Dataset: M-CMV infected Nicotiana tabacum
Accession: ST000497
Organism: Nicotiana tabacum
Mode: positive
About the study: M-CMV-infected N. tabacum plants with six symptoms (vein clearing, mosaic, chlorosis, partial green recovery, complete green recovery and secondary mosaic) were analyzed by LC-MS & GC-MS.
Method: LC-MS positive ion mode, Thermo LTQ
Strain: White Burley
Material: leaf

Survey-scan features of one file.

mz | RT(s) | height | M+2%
512.9 | 34 | 4.0e4 | -
602.0 | 34 | 3.9e4 | -
252.8 | 34 | 3.8e4 | -
403.4 | 34 | 3.6e4 | -
429.1 | 34 | 3.2e4 | -
231.0 | 34 | 2.7e4 | -
418.5 | 34 | 2.7e4 | -
487.8 | 34 | 2.7e4 | -
601.1 | 34 | 2.4e4 | -
437.1 | 34 | 2.3e4 | -
657.2 | 34 | 2.2e4 | -
586.0 | 34 | 2.1e4 | -
655.8 | 34 | 2.0e4 | -
489.0 | 34 | 2.0e4 | -
584.3 | 34 | 2.0e4 | -
567.9 | 34 | 1.9e4 | -
761.4 | 34 | 1.8e4 | -
747.8 | 34 | 1.8e4 | -
943.6 | 34 | 1.6e4 | -
726.0 | 34 | 1.6e4 | -
582.1 | 34 | 1.5e4 | -
527.1 | 34 | 1.5e4 | -
425.2 | 34 | 1.5e4 | -
603.4 | 34 | 1.4e4 | -
961.7 | 34 | 1.4e4 | -
729.7 | 34 | 1.4e4 | -
930.7 | 34 | 1.4e4 | -
250.8 | 34 | 7.8e4 | -
402.4 | 34 | 6.4e4 | -
304.9 | 34 | 6.0e4 | -
148.2 | 34 | 5.8e4 | -
192.9 | 34 | 5.3e4 | -
264.1 | 34 | 4.4e4 | -
473.9 | 34 | 4.3e4 | -
183.2 | 34 | 4.1e4 | -
528.0 | 34 | 4.0e4 | -
515.1 | 34 | 4.0e4 | -
573.7 | 34 | 3.8e4 | -
117.2 | 34 | 3.7e4 | -
415.0 | 34 | 3.3e4 | -
586.9 | 34 | 3.1e4 | -
473.2 | 34 | 3.1e4 | -
700.1 | 34 | 3.1e4 | -
516.7 | 34 | 3.1e4 | -
678.9 | 34 | 3.0e4 | -
631.5 | 34 | 2.9e4 | -
445.5 | 34 | 2.8e4 | -
529.8 | 34 | 2.7e4 | -
594.0 | 34 | 2.6e4 | -
675.0 | 34 | 2.5e4 | -
426.0 | 34 | 2.4e4 | -
553.0 | 34 | 2.4e4 | -
764.2 | 34 | 2.4e4 | -
551.9 | 34 | 2.3e4 | -
748.9 | 34 | 2.3e4 | -
360.8 | 34 | 2.3e4 | -
472.6 | 34 | 2.3e4 | -
470.9 | 34 | 2.3e4 | -
469.9 | 34 | 2.2e4 | -
432.3 | 34 | 2.2e4 | -
488.1 | 34 | 2.2e4 | -
555.0 | 34 | 2.1e4 | -
256.0 | 34 | 2.1e4 | -
268.9 | 34 | 2.1e4 | -
478.7 | 34 | 2.1e4 | -
660.3 | 34 | 2.0e4 | -
728.4 | 34 | 2.0e4 | -
599.7 | 34 | 2.0e4 | -
704.5 | 34 | 2.0e4 | -
639.1 | 34 | 1.9e4 | -
856.5 | 34 | 1.9e4 | -
713.1 | 34 | 1.8e4 | -
638.0 | 34 | 1.8e4 | -
855.8 | 34 | 1.8e4 | -
272.8 | 34 | 1.7e4 | -
455.9 | 34 | 1.5e4 | -
754.1 | 34 | 1.5e4 | -
770.9 | 34 | 1.5e4 | -
371.4 | 34 | 1.5e4 | -
612.9 | 34 | 1.5e4 | -
661.3 | 34 | 1.4e4 | -
524.1 | 34 | 1.4e4 | -
806.7 | 34 | 1.4e4 | -
249.9 | 34 | 6.3e4 | -
348.5 | 34 | 4.9e4 | -
306.7 | 34 | 3.5e4 | -
472.0 | 34 | 2.9e4 | -
428.2 | 34 | 2.7e4 | -
629.3 | 34 | 2.7e4 | -
423.8 | 34 | 2.6e4 | -
688.5 | 34 | 2.5e4 | -
701.1 | 34 | 2.4e4 | -
640.9 | 34 | 2.3e4 | -
544.3 | 34 | 1.9e4 | -
846.0 | 34 | 1.9e4 | -
439.8 | 34 | 1.9e4 | -
781.9 | 34 | 1.8e4 | -
611.8 | 34 | 1.8e4 | -
671.2 | 34 | 1.8e4 | -
818.3 | 34 | 1.4e4 | -
334.9 | 35 | 2.2e4 | -
364.4 | 35 | 2.1e4 | -
730.7 | 35 | 2.0e4 | -
745.9 | 35 | 2.0e4 | -
485.0 | 35 | 1.9e4 | -
789.1 | 35 | 1.6e4 | -
649.8 | 35 | 1.6e4 | -
197.0 | 35 | 1.5e4 | -
483.0 | 35 | 1.4e4 | -
188.9 | 35 | 3.1e4 | -
353.0 | 36 | 2.2e4 | -
201.1 | 36 | 2.0e4 | -
635.8 | 36 | 1.4e4 | -
284.8 | 36 | 4.7e4 | -
604.8 | 36 | 4.3e4 | -
298.8 | 36 | 3.3e4 | -
722.8 | 36 | 1.4e4 | -
323.0 | 36 | 7.7e4 | -
520.8 | 36 | 5.7e4 | -
186.9 | 36 | 4.8e4 | -
239.0 | 36 | 4.4e4 | -
337.0 | 36 | 4.3e4 | -
420.9 | 36 | 3.7e4 | -
434.9 | 36 | 3.7e4 | -
686.6 | 36 | 3.7e4 | -
688.8 | 36 | 3.4e4 | -
772.6 | 36 | 3.1e4 | -
436.9 | 36 | 3.1e4 | -
648.7 | 36 | 2.9e4 | -
689.8 | 36 | 2.5e4 | -
408.9 | 36 | 2.0e4 | -
389.0 | 36 | 1.4e4 | -
572.8 | 37 | 7.7e4 | -
406.8 | 37 | 6.3e4 | -
574.8 | 37 | 6.1e4 | -
490.7 | 37 | 5.5e4 | -
656.7 | 37 | 5.1e4 | -
658.7 | 37 | 4.6e4 | -
602.8 | 37 | 3.8e4 | -
824.5 | 37 | 3.4e4 | -
770.5 | 37 | 3.4e4 | -
504.8 | 37 | 3.3e4 | -
588.8 | 37 | 2.7e4 | -
687.0 | 37 | 2.7e4 | -
603.8 | 37 | 2.4e4 | -
854.4 | 37 | 2.3e4 | -
758.0 | 37 | 2.1e4 | -
492.8 | 37 | 2.0e4 | -
87.0 | 37 | 1.8e4 | -
576.6 | 37 | 1.7e4 | -
740.6 | 37 | 5.6e4 | -
742.7 | 37 | 4.1e4 | -
628.0 | 37 | 3.6e4 | -
826.6 | 37 | 3.2e4 | -
828.5 | 37 | 2.7e4 | -
810.5 | 37 | 2.5e4 | -
726.5 | 37 | 2.3e4 | -
674.5 | 37 | 2.2e4 | -
744.7 | 37 | 2.2e4 | -
684.5 | 37 | 2.2e4 | -
908.7 | 37 | 2.0e4 | -
660.7 | 37 | 2.0e4 | -
727.5 | 37 | 2.0e4 | -
979.5 | 37 | 1.8e4 | -
910.5 | 37 | 1.5e4 | -
506.9 | 37 | 1.5e4 | -
526.8 | 38 | 5.7e4 | -
550.8 | 38 | 3.4e4 | -
528.8 | 38 | 3.2e4 | -
754.7 | 38 | 3.2e4 | -
964.7 | 38 | 3.2e4 | -
510.8 | 38 | 3.1e4 | -
778.6 | 38 | 2.9e4 | -
670.7 | 38 | 2.8e4 | -
921.4 | 38 | 2.6e4 | -
696.6 | 38 | 2.2e4 | -
756.6 | 38 | 2.1e4 | -
888.3 | 38 | 2.0e4 | -
594.8 | 38 | 1.8e4 | -
995.5 | 38 | 1.7e4 | -
444.8 | 38 | 1.7e4 | -
668.5 | 38 | 1.7e4 | -
913.9 | 38 | 1.6e4 | -
578.7 | 38 | 1.4e4 | -
464.7 | 38 | 7.1e4 | -
878.5 | 38 | 6.9e4 | -
630.7 | 38 | 6.8e4 | -
191.0 | 38 | 6.2e4 | -
798.5 | 38 | 6.2e4 | -
884.4 | 38 | 5.8e4 | -
802.5 | 38 | 5.7e4 | -
297.0 | 38 | 5.6e4 | -
358.9 | 38 | 5.5e4 | -
714.6 | 38 | 5.4e4 | -
886.4 | 38 | 5.4e4 | -
213.0 | 38 | 5.4e4 | -
795.7 | 38 | 5.2e4 | -
275.0 | 38 | 5.1e4 | -
634.8 | 38 | 5.1e4 | -
880.5 | 38 | 5.1e4 | -
800.5 | 38 | 4.8e4 | -
466.8 | 38 | 4.3e4 | -
202.0 | 38 | 3.9e4 | -
882.5 | 38 | 3.9e4 | -
753.6 | 38 | 3.8e4 | -
442.8 | 38 | 3.8e4 | -
965.7 | 38 | 3.8e4 | -
585.7 | 38 | 3.6e4 | -
636.8 | 38 | 2.6e4 | -
837.6 | 38 | 2.6e4 | -
840.6 | 38 | 2.6e4 | -
839.7 | 38 | 2.5e4 | -
804.6 | 38 | 2.5e4 | -
922.5 | 38 | 2.4e4 | -
836.7 | 38 | 2.4e4 | -
838.6 | 38 | 2.3e4 | -
924.4 | 38 | 2.3e4 | -
969.4 | 38 | 2.3e4 | -
671.6 | 38 | 2.1e4 | -
720.7 | 38 | 2.1e4 | -
746.8 | 38 | 1.9e4 | -
806.6 | 38 | 1.7e4 | -
758.6 | 38 | 1.6e4 | -
832.7 | 38 | 1.4e4 | -
616.7 | 38 | 7.0e4 | -
702.4 | 38 | 6.6e4 | -
618.7 | 38 | 6.0e4 | -
462.8 | 38 | 5.7e4 | -
700.7 | 38 | 4.6e4 | -
448.8 | 38 | 4.3e4 | -
620.7 | 38 | 4.2e4 | -
610.6 | 38 | 4.2e4 | -
704.7 | 38 | 3.9e4 | -
706.9 | 38 | 3.8e4 | -
870.7 | 38 | 3.5e4 | -
878.0 | 38 | 3.4e4 | -
612.6 | 38 | 3.2e4 | -
962.6 | 38 | 3.1e4 | -
768.7 | 38 | 3.1e4 | -
258.9 | 38 | 3.1e4 | -
751.6 | 38 | 3.0e4 | -
690.6 | 38 | 3.0e4 | -
952.5 | 38 | 3.0e4 | -
583.7 | 38 | 3.0e4 | -
705.7 | 38 | 2.9e4 | -
862.5 | 38 | 2.9e4 | -
586.7 | 38 | 2.8e4 | -
852.5 | 38 | 2.3e4 | -
949.4 | 38 | 2.2e4 | -
577.1 | 38 | 2.1e4 | -
864.7 | 38 | 2.0e4 | -
462.0 | 38 | 2.0e4 | -
99.0 | 38 | 2.0e4 | -
792.4 | 38 | 1.9e4 | -
944.5 | 38 | 1.8e4 | -
993.5 | 38 | 1.7e4 | -
948.5 | 38 | 1.7e4 | -
900.2 | 38 | 1.6e4 | -
749.7 | 38 | 1.6e4 | -
835.6 | 38 | 1.4e4 | -
450.8 | 39 | 6.9e4 | -
199.0 | 39 | 6.2e4 | -
223.1 | 39 | 6.0e4 | -
452.9 | 39 | 4.8e4 | -
692.7 | 39 | 4.1e4 | -
100.1 | 39 | 4.0e4 | -
325.3 | 39 | 4.0e4 | -
573.8 | 39 | 3.7e4 | -
182.0 | 39 | 3.7e4 | -
786.9 | 39 | 3.4e4 | -
144.0 | 39 | 3.3e4 | -
859.7 | 39 | 3.0e4 | -
587.9 | 39 | 3.0e4 | -
702.9 | 39 | 3.0e4 | -
919.5 | 39 | 2.8e4 | -
704.0 | 39 | 2.8e4 | -
664.7 | 39 | 2.7e4 | -
780.7 | 39 | 2.7e4 | -
975.4 | 39 | 2.7e4 | -
575.7 | 39 | 2.7e4 | -
731.8 | 39 | 2.7e4 | -
872.5 | 39 | 2.6e4 | -
301.1 | 39 | 2.6e4 | -
539.0 | 39 | 2.4e4 | -
596.9 | 39 | 2.4e4 | -
584.6 | 39 | 2.3e4 | -
954.6 | 39 | 2.3e4 | -
531.0 | 39 | 2.3e4 | -
942.5 | 39 | 2.3e4 | -
661.8 | 39 | 2.3e4 | -
385.1 | 39 | 2.3e4 | -
501.8 | 39 | 2.3e4 | -
869.9 | 39 | 2.3e4 | -
791.4 | 39 | 2.2e4 | -
793.2 | 39 | 2.2e4 | -
761.8 | 39 | 2.2e4 | -
698.6 | 39 | 2.1e4 | -
600.5 | 39 | 2.1e4 | -
779.4 | 39 | 2.1e4 | -
695.9 | 39 | 2.1e4 | -
974.3 | 39 | 2.0e4 | -
847.5 | 39 | 2.0e4 | -
931.5 | 39 | 2.0e4 | -
815.6 | 39 | 2.0e4 | -
876.3 | 39 | 2.0e4 | -
774.7 | 39 | 1.9e4 | -
647.8 | 39 | 1.9e4 | -
601.6 | 39 | 1.9e4 | -
928.4 | 39 | 1.9e4 | -
645.6 | 39 | 1.9e4 | -
605.9 | 39 | 1.8e4 | -
848.7 | 39 | 1.8e4 | -
901.5 | 39 | 1.8e4 | -
768.0 | 39 | 1.8e4 | -
495.5 | 39 | 1.7e4 | -
580.9 | 39 | 1.7e4 | -
971.7 | 39 | 1.7e4 | -
845.8 | 39 | 1.7e4 | -
735.1 | 39 | 1.7e4 | -
813.6 | 39 | 1.6e4 | -
653.2 | 39 | 1.6e4 | -
999.6 | 39 | 1.6e4 | -
511.8 | 39 | 1.5e4 | -
646.9 | 39 | 1.5e4 | -
782.6 | 39 | 1.5e4 | -
678.0 | 39 | 1.5e4 | -
812.7 | 39 | 1.5e4 | -
939.8 | 39 | 1.5e4 | -
909.7 | 39 | 1.4e4 | -
271.0 | 39 | 1.4e4 | -
991.6 | 39 | 1.4e4 | -
892.9 | 39 | 1.4e4 | -
156.0 | 39 | 6.7e4 | -
264.4 | 39 | 5.1e4 | -
955.6 | 39 | 4.8e4 | -
194.1 | 39 | 4.2e4 | -
959.8 | 39 | 3.4e4 | -
369.0 | 39 | 3.3e4 | -
342.2 | 39 | 3.1e4 | -
222.2 | 39 | 3.0e4 | -
896.6 | 39 | 2.9e4 | -
946.2 | 39 | 2.8e4 | -
682.9 | 39 | 2.6e4 | -
750.6 | 39 | 2.5e4 | -
855.4 | 39 | 2.5e4 | -
914.5 | 39 | 2.4e4 | -
937.9 | 39 | 2.4e4 | -
926.5 | 39 | 2.4e4 | -
827.6 | 39 | 2.3e4 | -
987.8 | 39 | 2.3e4 | -
940.9 | 39 | 2.3e4 | -
890.5 | 39 | 2.1e4 | -
984.2 | 39 | 1.8e4 | -
874.1 | 39 | 1.7e4 | -
746.3 | 39 | 1.5e4 | -
371.0 | 39 | 2.8e4 | -
968.3 | 39 | 2.4e4 | -
610.0 | 39 | 2.1e4 | -
319.0 | 39 | 1.7e4 | -
911.1 | 39 | 1.3e4 | -
333.2 | 40 | 5.3e4 | -
130.1 | 40 | 3.8e4 | -
277.1 | 40 | 5.0e4 | -
89.0 | 40 | 2.2e4 | -
305.2 | 40 | 1.4e4 | -
295.0 | 41 | 6.3e4 | -
189.1 | 41 | 4.1e4 | -
283.9 | 41 | 6.0e4 | -
152.1 | 41 | 3.8e4 | -
251.0 | 41 | 3.6e4 | -
220.0 | 41 | 3.5e4 | -
300.1 | 41 | 2.6e4 | -
490.2 | 41 | 2.0e4 | -
314.0 | 41 | 2.0e4 | -
250.1 | 41 | 1.9e4 | -
86.0 | 41 | 1.9e4 | -
319.6 | 41 | 1.4e4 | -
334.1 | 41 | 6.9e4 | -
368.0 | 41 | 5.0e4 | -
349.1 | 41 | 4.8e4 | -
201.2 | 41 | 4.7e4 | -
367.2 | 41 | 3.7e4 | -
248.1 | 41 | 2.7e4 | -
183.1 | 41 | 2.1e4 | -
299.4 | 41 | 1.5e4 | -
187.2 | 42 | 8.0e4 | -
286.0 | 42 | 6.5e4 | -
327.7 | 42 | 5.3e4 | -
246.3 | 42 | 3.7e4 | -
212.4 | 42 | 3.3e4 | -
343.0 | 42 | 2.6e4 | 12
113.1 | 42 | 2.2e4 | -
221.1 | 42 | 1.8e4 | -
241.1 | 42 | 1.8e4 | -
266.3 | 42 | 1.5e4 | -
214.1 | 42 | 1.5e4 | -
181.1 | 42 | 7.8e4 | -
166.1 | 42 | 5.3e4 | -
342.3 | 42 | 2.4e4 | -
96.9 | 42 | 2.4e4 | -
